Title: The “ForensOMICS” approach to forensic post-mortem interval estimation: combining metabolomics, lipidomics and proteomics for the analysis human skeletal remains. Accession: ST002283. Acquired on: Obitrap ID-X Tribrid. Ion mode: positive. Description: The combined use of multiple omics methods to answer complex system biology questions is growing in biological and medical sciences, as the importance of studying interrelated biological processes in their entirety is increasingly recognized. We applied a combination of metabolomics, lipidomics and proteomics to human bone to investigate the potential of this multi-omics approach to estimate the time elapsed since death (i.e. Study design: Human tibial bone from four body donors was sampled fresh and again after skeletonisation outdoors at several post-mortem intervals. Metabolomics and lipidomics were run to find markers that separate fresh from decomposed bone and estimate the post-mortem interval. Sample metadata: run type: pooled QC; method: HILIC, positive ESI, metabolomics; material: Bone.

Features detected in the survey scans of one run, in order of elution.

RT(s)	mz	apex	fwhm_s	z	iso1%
487	922.552	5.2e4	6	-	-
487	208.883	2.0e5	6	-	-
487	626.690	1.9e5	6	1	10
487	794.612	1.9e5	5	-	-
487	712.650	1.5e5	5	-	-
487	880.571	1.3e5	5	-	-
487	146.105	1.1e5	5	-	-
487	964.533	1.0e5	5	-	-
487	233.078	8.9e4	8	-	-
487	374.808	8.6e4	6	-	-
487	546.726	7.9e4	5	-	-
487	713.970	5.4e4	11	1	62
488	397.813	7.7e4	8	-	-
488	131.117	7.2e4	5	-	-
489	629.313	6.0e4	8	-	-
489	212.079	5.5e4	4	-	-
489	962.534	1.1e5	5	1	32
489	528.754	9.9e4	8	-	-
489	864.597	7.0e4	6	-	-
489	780.637	6.8e4	6	-	-
489	862.599	6.7e4	6	-	-
489	696.676	6.3e4	6	-	-
489	603.905	6.1e4	6	1	42
489	669.944	6.1e4	13	1	54
489	614.369	5.8e4	8	2	73
489	757.996	5.6e4	8	2	82
489	746.949	5.6e4	10	2	63
489	714.648	5.4e4	5	-	-
490	526.756	1.8e5	8	-	-
490	778.638	9.4e4	6	-	-
490	610.717	9.2e4	7	-	-
490	694.678	9.2e4	6	-	-
490	702.923	6.1e4	5	-	-
490	612.715	6.0e4	7	-	-
490	680.910	5.6e4	8	-	-
490	268.105	5.9e4	5	-	-
490	768.962	5.9e4	10	-	-
491	205.096	1.2e5	6	-	-
492	274.872	3.0e5	9	-	-
492	313.851	1.9e5	9	-	-
492	442.795	1.6e5	8	-	-
492	358.834	1.0e5	8	-	-
492	190.911	8.3e4	11	-	-
492	276.870	7.3e4	9	-	-
492	281.008	7.0e4	5	-	-
492	426.821	6.8e4	3	-	-
492	270.854	6.7e4	4	-	-
492	354.816	6.6e4	9	-	-
492	510.782	6.5e4	4	-	-
492	401.790	5.3e4	3	-	-
492	280.105	3.2e5	3	1	9
492	188.070	2.2e5	6	1	13
492	394.184	5.2e4	5	-	-
493	368.169	6.4e4	5	-	-
493	297.131	6.0e4	4	-	-
495	172.144	9.8e4	4	-	-
495	414.198	7.5e4	4	-	-
495	230.160	7.9e4	4	-	-
495	247.128	7.2e4	4	-	-
496	203.138	1.5e5	4	-	-
496	410.203	1.2e5	5	1	20
496	118.086	3.2e5	6	-	-
496	481.240	1.4e5	5	1	26
497	212.139	6.6e4	7	-	-
497	170.125	6.1e4	3	-	-
497	567.360	5.5e4	5	-	-
498	313.197	1.2e5	5	-	-
498	548.727	5.7e4	14	-	-
498	352.197	5.2e4	4	-	-
499	169.097	7.1e4	5	-	-
499	131.117	2.4e5	3	-	-
500	114.091	1.3e5	4	-	-
500	329.144	9.1e4	5	-	-
500	703.506	3.4e5	27	2	92
500	681.492	3.3e5	14	2	87
500	725.519	3.3e5	11	2	76
500	615.454	3.3e5	18	-	-
500	432.279	3.3e5	8	1	16
500	286.175	3.1e5	4	1	13
500	571.427	2.8e5	14	-	-
500	476.305	2.7e5	25	-	-
500	388.254	2.6e5	9	-	-
500	747.532	2.5e5	25	2	80
500	520.331	2.5e5	9	1	25
500	769.544	2.3e5	9	2	94
500	623.451	2.2e5	16	1	25
500	593.942	2.1e5	24	1	18
500	689.490	2.1e5	5	-	-
500	344.227	1.9e5	9	1	20
500	549.414	1.9e5	24	2	83
500	667.477	1.8e5	24	-	-
500	216.133	1.7e5	4	-	-
500	601.438	1.7e5	40	1	28
500	645.464	1.6e5	18	-	-
500	791.558	1.6e5	9	2	105
500	711.503	1.6e5	10	2	65
500	608.383	1.5e5	5	1	27
500	813.571	1.4e5	5	-	-
500	328.232	1.3e5	4	-	-
500	283.174	1.3e5	25	-	-
500	301.197	1.3e5	4	-	-
500	372.259	1.3e5	3	-	-
500	687.430	1.3e5	4	-	-
500	535.399	1.3e5	18	-	-
500	734.018	1.2e5	10	-	-
500	242.160	1.2e5	4	-	-
500	835.584	1.1e5	12	1	67
500	696.436	1.0e5	6	1	34
500	460.311	1.0e5	2	-	-
500	665.418	1.0e5	6	2	85
500	563.402	9.8e4	6	-	-
500	557.914	9.4e4	6	-	-
500	416.285	9.2e4	5	-	-
500	621.392	9.1e4	10	2	70
500	327.200	9.0e4	25	-	-
500	948.717	9.0e4	8	1	81
500	527.903	9.0e4	24	-	-
500	349.182	8.7e4	4	-	-
500	577.743	8.4e4	4	3	88
500	567.025	8.3e4	5	-	-
500	437.235	8.3e4	4	-	-
500	537.675	8.2e4	7	3	124
500	513.386	8.0e4	24	2	59
500	753.469	7.8e4	9	-	-
500	491.373	7.7e4	5	2	58
500	599.378	7.7e4	5	2	67
500	523.000	7.3e4	19	3	106
500	401.261	7.2e4	11	-	-
500	709.945	7.2e4	6	-	-
500	508.659	7.0e4	4	-	-
500	800.557	6.9e4	5	-	-
500	772.612	6.7e4	13	-	-
500	141.077	6.4e4	3	-	-
500	731.958	6.3e4	5	-	-
500	876.659	6.3e4	5	-	-
500	778.044	6.2e4	8	-	-
500	607.093	6.1e4	2	3	68
500	797.998	6.1e4	2	-	-
500	577.365	6.0e4	7	-	-
500	771.050	5.9e4	2	-	-
500	858.098	5.9e4	19	-	-
500	555.352	5.8e4	9	2	57
500	636.778	5.8e4	5	-	-
500	462.234	5.7e4	2	-	-
500	920.686	5.7e4	10	-	-
500	775.985	5.6e4	5	-	-
500	565.360	5.6e4	2	-	-
500	684.559	5.4e4	6	-	-
500	784.487	5.3e4	9	-	-
500	254.113	5.2e4	5	-	-
500	261.130	5.1e4	2	-	-
500	438.378	5.1e4	7	-	-
500	452.393	5.1e4	2	-	-
502	126.054	2.4e5	3	-	-
502	904.689	1.0e5	4	-	-
502	860.664	6.4e4	21	1	61
502	924.138	6.2e4	3	-	-
502	901.621	5.4e4	4	2	83
502	366.993	5.4e4	6	-	-
502	593.440	3.5e5	11	-	-
502	527.401	2.1e5	18	-	-
502	166.083	1.9e5	3	-	-
502	579.425	1.6e5	27	-	-
502	571.929	1.6e5	28	2	70
502	733.516	1.6e5	10	-	-
502	689.992	1.4e5	4	-	-
502	173.460	1.4e5	3	-	-
502	638.470	1.3e5	9	-	-
502	755.529	1.2e5	12	2	79
502	682.496	1.2e5	24	-	-
502	143.615	1.2e5	3	-	-
502	144.590	1.2e5	3	-	-
502	799.555	1.2e5	4	-	-
502	571.343	1.2e5	3	-	-
502	254.160	1.1e5	3	-	-
502	592.752	1.1e5	3	-	-
502	814.073	1.1e5	9	-	-
502	287.195	1.0e5	3	-	-
502	731.457	9.7e4	5	1	46
502	660.483	9.6e4	27	-	-
502	643.404	9.3e4	10	-	-
502	709.444	9.0e4	11	-	-
502	406.219	8.5e4	3	-	-
502	342.212	8.3e4	5	-	-
502	505.890	8.0e4	11	-	-
502	477.309	7.6e4	9	-	-
502	484.239	7.4e4	5	-	-
502	687.933	7.4e4	5	-	-
502	309.178	7.3e4	3	-	-
502	345.212	7.1e4	5	-	-
502	300.201	7.0e4	21	-	-
502	493.984	6.7e4	6	-	-
502	640.402	6.4e4	6	-	-
502	106.086	6.4e4	3	-	-
502	533.716	6.3e4	8	-	-
502	775.483	6.3e4	4	-	-
502	484.218	5.8e4	3	-	-
502	182.057	5.7e4	5	-	-
502	964.711	5.5e4	7	-	-
502	797.495	5.5e4	22	-	-
